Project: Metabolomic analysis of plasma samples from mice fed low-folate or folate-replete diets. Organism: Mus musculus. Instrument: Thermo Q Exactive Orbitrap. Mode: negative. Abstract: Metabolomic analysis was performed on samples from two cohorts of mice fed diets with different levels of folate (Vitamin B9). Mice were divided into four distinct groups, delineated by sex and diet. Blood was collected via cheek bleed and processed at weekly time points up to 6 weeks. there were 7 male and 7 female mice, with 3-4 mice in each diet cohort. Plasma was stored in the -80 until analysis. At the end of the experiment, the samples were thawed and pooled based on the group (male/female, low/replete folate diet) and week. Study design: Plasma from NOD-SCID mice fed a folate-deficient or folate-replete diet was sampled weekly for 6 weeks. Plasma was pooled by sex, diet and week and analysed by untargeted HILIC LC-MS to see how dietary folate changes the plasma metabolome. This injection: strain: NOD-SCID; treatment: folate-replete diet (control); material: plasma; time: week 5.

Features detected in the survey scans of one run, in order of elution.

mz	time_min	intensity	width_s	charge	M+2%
156.067	2.98	8.0e4	39	-	-
337.040	2.98	7.4e4	17	-	-
241.084	2.98	4.0e4	17	-	-
827.410	2.98	3.1e4	24	-	-
814.408	2.98	3.1e4	16	-	-
328.123	2.98	2.8e4	10	-	-
301.112	3.00	8.0e4	39	-	-
134.061	3.00	5.5e4	16	-	-
341.125	3.00	3.6e4	20	-	-
153.076	3.00	3.4e4	17	-	-
352.017	3.00	2.9e4	16	-	-
125.036	3.02	2.4e5	17	-	-
244.029	3.02	1.2e5	12	-	-
462.247	3.02	4.9e4	14	-	-
342.114	3.02	4.3e4	28	-	-
166.048	3.04	6.0e4	14	-	-
253.145	3.06	8.0e4	43	-	-
149.028	3.06	3.4e4	14	-	-
167.054	3.06	3.3e4	45	-	-
619.053	3.06	2.8e4	30	2	-
188.036	3.08	1.6e5	16	1	-
144.046	3.08	1.3e5	22	-	-
201.114	3.08	8.4e4	28	-	-
198.069	3.08	5.4e4	16	-	-
191.058	3.08	3.6e4	24	-	-
229.072	3.08	2.8e4	81	-	-
138.020	3.10	1.8e5	26	-	-
247.119	3.10	6.1e4	30	-	-
156.997	3.10	5.8e4	12	-	-
619.303	3.10	3.5e4	22	-	-
246.008	3.12	3.3e4	11	-	-
823.586	3.12	2.7e4	48	-	-
263.060	3.14	5.9e4	19	-	-
186.114	3.16	2.6e5	26	-	-
632.330	3.16	1.0e5	79	-	-
419.059	3.16	6.1e4	17	-	-
146.062	3.16	3.5e4	18	-	-
218.046	3.18	9.1e4	13	-	-
319.141	3.18	2.7e4	24	-	-
156.046	3.20	4.7e4	16	-	-
124.041	3.20	4.4e4	23	-	-
151.052	3.20	4.1e4	16	-	-
169.051	3.20	3.7e4	24	-	-
134.865	3.22	2.0e5	26	-	-
136.864	3.22	8.2e4	44	-	-
259.046	3.22	5.4e4	16	-	-
308.099	3.24	2.6e4	22	-	-
188.072	3.26	7.6e4	14	-	-
99.009	3.26	7.2e4	23	-	-
186.078	3.26	3.1e4	37	-	-
172.062	3.26	2.6e4	71	-	-
176.039	3.28	1.7e5	20	-	-
187.117	3.28	3.0e4	20	-	-
203.870	3.28	2.6e4	49	-	-
166.046	3.28	2.6e4	40	-	-
229.039	3.30	6.2e4	13	-	-
343.065	3.30	4.2e4	67	-	-
153.067	3.30	3.2e4	117	-	-
125.900	3.32	1.1e5	98	-	-
204.982	3.32	8.8e4	11	-	-
208.935	3.32	3.3e4	78	-	-
281.140	3.32	3.0e4	48	-	-
239.112	3.32	2.5e4	11	-	-
195.034	3.34	2.5e4	22	-	-
144.067	3.36	7.8e4	23	-	-
113.036	3.38	4.3e4	55	-	-
188.003	3.38	3.9e4	8	-	-
174.056	3.42	6.1e4	16	-	-
413.140	3.42	4.2e4	12	-	-
233.013	3.42	2.5e4	7	-	-
158.062	3.42	2.5e4	12	-	-
376.017	3.44	2.6e5	17	1	-
158.119	3.44	5.5e4	23	-	-
219.172	3.44	4.1e4	74	-	-
227.104	3.44	3.8e4	34	-	-
224.033	3.44	3.6e4	14	-	-
453.995	3.44	3.3e4	14	-	-
188.057	3.44	3.2e4	31	-	-
329.137	3.44	2.7e4	26	-	-
401.158	3.46	9.8e4	37	-	-
96.960	3.46	4.0e4	10	-	-
90.954	3.46	3.7e4	8	-	-
169.000	3.46	2.6e4	19	-	-
343.163	3.48	1.0e5	32	-	-
102.056	3.48	4.1e4	167	-	-
130.067	3.48	2.6e4	30	-	-
231.078	3.50	6.2e4	20	-	-
125.025	3.50	4.0e4	31	-	-
261.088	3.52	7.1e4	25	-	-
104.072	3.52	3.6e4	14	-	-
210.089	3.52	3.5e4	25	-	-
291.092	3.52	3.1e4	56	-	-
139.077	3.54	7.9e4	16	-	-
237.092	3.54	4.0e4	38	-	-
126.056	3.54	3.3e4	96	-	-
156.945	3.54	2.8e4	127	-	-
251.104	3.56	3.9e4	37	-	-
282.984	3.56	3.8e4	16	-	-
467.142	3.56	3.3e4	59	-	-
186.057	3.58	3.6e4	17	-	-
180.034	3.60	1.0e5	18	-	-
153.023	3.60	6.6e4	14	-	-
202.109	3.60	2.8e4	28	-	-
193.062	3.62	5.4e4	18	-	-
82.030	3.62	2.5e4	140	-	-
255.089	3.64	5.3e4	29	-	-
227.068	3.64	2.9e4	16	-	-
166.047	3.64	2.7e4	37	-	-
275.097	3.66	6.6e4	32	-	-
137.036	3.68	6.8e4	25	-	-
264.001	3.68	4.8e4	16	-	-
173.046	3.70	7.0e4	112	-	-
94.984	3.70	3.4e4	24	-	-
297.146	3.70	2.7e4	19	-	-
414.877	3.72	2.6e4	48	-	-
203.998	3.74	1.2e5	14	-	-
312.012	3.74	3.1e4	65	-	-
191.083	3.76	8.6e4	20	-	-
147.067	3.76	7.9e4	25	-	-
283.083	3.76	6.4e4	24	-	-
429.081	3.76	5.1e4	28	-	-
203.002	3.76	4.4e4	12	-	-
90.954	3.76	3.4e4	14	-	-
227.998	3.78	1.0e5	14	-	-
229.120	3.78	5.8e4	30	-	-
233.013	3.78	2.6e4	12	-	-
177.023	3.80	5.6e4	19	-	-
262.048	3.80	3.1e4	23	-	-
335.136	3.82	5.0e4	30	-	-
310.903	3.82	2.6e4	26	-	-
474.844	3.84	3.3e4	36	-	-
400.210	3.84	3.3e4	54	-	-
111.020	3.88	1.8e5	28	-	-
200.003	3.88	4.6e4	13	-	-
94.978	3.88	3.3e4	185	-	-
439.877	3.88	2.6e4	81	-	-
79.957	3.90	1.1e5	7	-	-
202.019	3.90	5.3e4	11	-	-
220.066	3.92	3.2e4	26	-	-
261.044	3.94	2.5e5	20	-	-
159.103	3.94	2.5e4	18	-	-
290.030	3.96	2.6e4	119	-	-
309.102	3.96	2.5e4	74	-	-
211.989	3.98	7.3e4	6	-	-
172.098	3.98	3.2e4	33	-	-
378.033	3.98	2.9e4	23	-	-
83.025	3.98	2.7e4	164	-	-
212.012	4.00	1.3e5	15	-	-
158.062	4.00	3.9e4	20	-	-
136.041	4.00	3.8e4	29	-	-
116.960	4.00	3.4e4	188	-	-
164.984	4.00	2.9e4	95	-	-
145.124	4.00	2.8e4	191	-	-
211.995	4.02	2.2e5	18	-	-
135.945	4.02	4.3e4	201	-	-
239.093	4.02	4.2e4	203	-	-
464.947	4.02	2.5e4	14	-	-
79.957	4.04	2.8e5	17	-	-
233.985	4.04	1.6e5	14	-	-
423.091	4.04	1.1e5	14	-	-
385.968	4.04	6.7e4	17	-	-
273.977	4.04	5.3e4	12	-	-
252.088	4.04	3.6e4	29	-	-
229.145	4.04	3.2e4	53	-	-
199.955	4.04	2.9e4	169	-	-
249.959	4.04	2.7e4	14	-	-
446.995	4.06	8.6e4	9	-	-
507.953	4.06	3.7e4	13	-	-
226.049	4.06	3.6e4	15	-	-
401.047	4.06	2.7e4	11	-	-
213.002	4.08	1.3e5	17	-	-
463.946	4.08	1.1e5	19	-	-
132.045	4.08	9.1e4	17	-	-
207.140	4.08	3.4e4	124	-	-
136.992	4.10	1.1e5	23	-	-
239.113	4.10	3.0e4	79	-	-
201.018	4.10	2.7e4	18	-	-
107.050	4.12	1.4e5	18	-	-
165.056	4.12	5.8e4	17	-	-
221.119	4.14	2.9e4	184	-	-
180.067	4.14	2.8e4	50	-	-
222.078	4.16	2.9e5	24	1	-
211.918	4.16	3.4e4	14	-	-
271.131	4.16	2.6e4	7	-	-
148.907	4.18	1.1e5	5	-	-
200.174	4.18	3.7e4	194	-	-
97.030	4.18	2.9e4	166	-	-
131.072	4.20	3.1e5	25	-	-
259.130	4.20	5.1e4	18	-	-
219.172	4.20	3.6e4	7	-	-
396.044	4.20	3.4e4	20	-	-
167.072	4.20	3.0e4	13	-	-
353.001	4.22	1.4e5	16	1	-
188.093	4.22	9.5e4	30	-	-
454.204	4.22	3.1e4	20	-	-
390.124	4.22	2.9e4	20	-	-
358.881	4.24	7.6e4	165	-	-
164.985	4.24	3.3e4	42	-	-
158.083	4.24	3.0e4	41	-	-
430.979	4.24	2.9e4	15	-	-
92.026	4.24	2.8e4	179	-	-
148.907	4.26	2.9e5	12	-	-
178.881	4.26	1.1e5	10	-	-
302.929	4.26	3.1e4	172	-	-
132.057	4.28	4.3e4	30	-	-
180.879	4.28	3.9e4	10	-	-
380.863	4.28	3.0e4	117	-	-
93.019	4.30	2.7e4	79	-	-
225.089	4.32	3.6e4	30	-	-
112.041	4.34	1.7e5	24	-	-
453.200	4.36	9.2e4	31	-	-
419.114	4.36	2.6e4	20	-	-
200.003	4.38	8.8e4	14	-	-
75.009	4.38	6.4e4	220	-	-
223.077	4.38	3.9e4	44	-	-
91.030	4.38	3.5e4	179	-	-
297.918	4.38	3.4e4	153	-	-
94.984	4.38	3.1e4	8	-	-
86.025	4.42	3.7e4	69	-	-
151.007	4.42	3.2e4	18	-	-
163.041	4.42	2.6e4	24	-	-
387.142	4.44	1.1e5	28	1	-
219.940	4.44	2.6e4	78	-	-
273.081	4.46	3.6e4	23	-	-
299.914	4.46	2.7e4	88	-	-
215.104	4.48	1.7e5	26	-	-
87.012	4.48	3.4e4	16	-	-
277.932	4.48	2.6e4	151	-	-
197.155	4.50	3.9e4	38	-	-
414.877	4.50	3.1e4	50	-	-
338.137	4.54	5.0e4	40	-	-
195.034	4.54	3.2e4	16	-	-
276.932	4.56	1.3e5	161	-	-
293.117	4.56	4.6e4	34	-	-
219.088	4.56	3.1e4	35	-	-
166.047	4.56	3.0e4	48	-	-
185.013	4.60	9.3e4	16	-	-
400.055	4.60	8.1e4	28	1	-
385.166	4.60	4.9e4	18	-	-
150.018	4.60	4.0e4	22	-	-
322.078	4.60	3.3e4	28	-	-
221.094	4.60	2.7e4	29	-	-
168.028	4.60	2.6e4	19	-	-
286.142	4.60	2.5e4	30	-	-
129.039	4.62	1.2e5	23	-	-
110.976	4.62	1.1e5	13	-	-
371.145	4.62	7.0e4	12	-	-
256.156	4.62	5.3e4	13	-	-
392.070	4.62	4.4e4	26	-	-
202.073	4.64	6.2e4	22	-	-
155.002	4.64	2.7e4	31	-	-
221.031	4.70	7.2e4	19	-	-
99.009	4.72	3.7e4	44	-	-
208.935	4.72	2.8e4	53	-	-
140.979	4.74	3.7e4	50	-	-
110.036	4.74	2.6e4	28	-	-
275.936	4.76	3.6e4	93	-	-
160.062	4.78	7.2e4	19	-	-
129.020	4.78	5.9e4	68	-	-
145.051	4.80	4.8e4	55	-	-
334.028	4.80	4.2e4	13	-	-
114.020	4.84	6.9e4	30	-	-
255.064	4.84	6.7e4	41	-	-
164.064	4.89	3.8e4	18	-	-
124.052	4.89	2.9e4	82	-	-
312.012	4.89	2.7e4	55	-	-
147.067	4.91	1.2e5	31	-	-
279.040	4.91	6.5e4	27	-	-
756.561	4.91	3.0e4	26	-	-
416.015	4.93	2.8e4	30	-	-
454.151	4.93	2.7e4	15	-	-
111.045	4.95	3.8e4	70	-	-
88.041	4.95	3.5e4	79	-	-
189.005	4.95	3.3e4	62	-	-
112.024	4.95	2.7e4	18	-	-
256.920	4.97	5.4e4	13	-	-
334.898	4.97	5.0e4	13	-	-
84.951	4.99	2.9e5	12	-	-
408.142	4.99	2.7e5	17	1	-
351.134	4.99	1.6e5	18	-	-
265.045	4.99	7.1e4	19	-	-
173.096	5.01	2.7e5	19	-	-
425.014	5.01	1.1e5	23	-	-
375.161	5.01	5.6e4	27	-	-
306.059	5.01	4.6e4	17	-	-
418.169	5.03	1.2e5	17	-	-
130.051	5.03	8.5e4	44	-	-
165.070	5.03	2.8e4	15	-	-
236.174	5.03	2.7e4	41	-	-
156.076	5.05	1.4e5	19	-	-
361.161	5.05	1.3e5	20	-	-
425.121	5.05	7.8e4	13	-	-
214.092	5.05	3.6e4	25	-	-
371.188	5.05	3.5e4	15	-	-
174.092	5.05	3.1e4	17	-	-
205.868	5.05	2.6e4	68	-	-
310.030	5.05	2.5e4	13	-	-
348.065	5.07	2.4e5	25	1	-
135.045	5.07	9.7e4	24	-	-
204.065	5.07	6.7e4	27	-	-
410.159	5.07	3.9e4	14	-	-
352.137	5.07	3.4e4	18	-	-
502.992	5.07	3.2e4	19	-	-
203.869	5.07	2.8e4	73	-	-
163.041	5.09	7.2e4	15	-	-
133.051	5.09	5.9e4	41	-	-
264.001	5.09	5.8e4	15	-	-
363.003	5.09	3.8e4	20	-	-
410.089	5.09	3.5e4	15	-	-
385.188	5.09	3.1e4	26	-	-
215.129	5.11	3.9e4	39	-	-
84.009	5.11	3.6e4	32	-	-
166.016	5.11	3.5e4	20	-	-
245.078	5.13	1.9e5	18	1	-
175.025	5.13	9.6e4	20	-	-
267.060	5.13	4.0e4	13	-	-
242.962	5.13	3.1e4	160	-	-
190.073	5.15	3.0e4	24	-	-
159.030	5.17	3.9e4	30	-	-
174.041	5.17	3.2e4	19	-	-
167.035	5.19	1.2e5	20	-	-
355.017	5.19	9.6e4	18	-	-
326.126	5.19	4.6e4	25	-	-
619.805	5.19	2.8e4	6	-	-
120.997	5.21	2.9e4	192	-	-
123.045	5.23	6.4e4	18	-	-
311.169	5.23	3.8e4	191	-	-
412.139	5.25	6.4e4	26	-	-
376.072	5.25	2.8e4	18	-	-
142.051	5.27	8.3e4	27	-	-
244.120	5.27	4.3e4	39	-	-
181.062	5.27	2.8e4	62	-	-
279.164	5.27	2.7e4	84	-	-
466.309	5.27	2.5e4	19	-	-
269.067	5.29	1.4e5	19	1	-
172.062	5.29	3.0e4	73	-	-
132.997	5.29	3.0e4	16	-	-
166.047	5.29	2.6e4	14	-	-
164.036	5.31	2.7e4	30	-	-
220.977	5.33	7.1e4	16	-	-
343.064	5.33	5.9e4	26	-	-
194.940	5.33	5.8e4	125	-	-
250.037	5.33	3.3e4	91	-	-
219.172	5.33	3.3e4	14	-	-
117.037	5.35	8.9e4	16	-	-
411.091	5.35	7.5e4	42	-	-
310.903	5.35	5.6e4	25	-	-
94.984	5.35	3.9e4	23	-	-
253.120	5.39	7.8e4	21	-	-
298.914	5.41	1.2e5	205	-	-
220.937	5.41	8.5e4	171	-	-
226.084	5.41	8.0e4	18	-	-
292.892	5.41	7.8e4	27	-	-
156.945	5.41	4.2e4	33	-	-
474.844	5.41	4.2e4	35	-	-
134.973	5.43	4.7e4	38	-	-
571.302	5.43	3.4e4	23	-	-
263.024	5.45	6.5e4	17	-	-
827.409	5.47	6.7e4	25	-	-
228.932	5.47	4.4e4	29	-	-
100.986	5.49	8.6e4	367	-	-
467.142	5.49	5.7e4	27	-	-
380.864	5.49	3.4e4	19	-	-
290.030	5.49	3.4e4	30	-	-
282.110	5.49	2.9e4	30	-	-
96.985	5.51	4.1e4	198	-	-
243.088	5.51	3.1e4	90	-	-
170.102	5.51	2.8e4	29	-	-
160.062	5.53	2.5e5	23	-	-
257.925	5.53	8.7e4	174	-	-
292.141	5.53	8.7e4	28	-	-
166.062	5.53	4.2e4	188	-	-
194.083	5.53	2.7e4	175	-	-
756.561	5.53	2.6e4	12	-	-
173.958	5.55	1.3e5	41	-	-
328.046	5.55	5.5e4	14	-	-
207.078	5.55	4.4e4	11	-	-
859.539	5.55	4.2e4	25	-	-
156.955	5.55	4.1e4	23	-	-
355.099	5.55	3.8e4	29	-	-
229.072	5.55	3.2e4	60	-	-
219.940	5.55	2.9e4	32	-	-
172.993	5.55	2.9e4	86	-	-
265.149	5.57	8.8e4	188	-	-
166.051	5.57	8.2e4	15	-	-
396.866	5.57	7.7e4	46	-	-
619.554	5.57	6.6e4	11	-	-
103.999	5.57	6.0e4	171	-	-
440.874	5.57	5.1e4	147	-	-
381.044	5.57	3.6e4	7	-	-
318.056	5.57	2.9e4	8	-	-
279.907	5.57	2.8e4	147	-	-
833.524	5.57	2.6e4	85	-	-
304.053	5.59	3.0e5	18	-	-
189.058	5.59	1.2e5	14	-	-
103.015	5.59	1.1e5	11	-	-
426.931	5.59	1.0e5	17	-	-
216.831	5.59	8.9e4	213	-	-
619.303	5.59	5.9e4	11	-	-
470.010	5.59	5.3e4	98	-	-
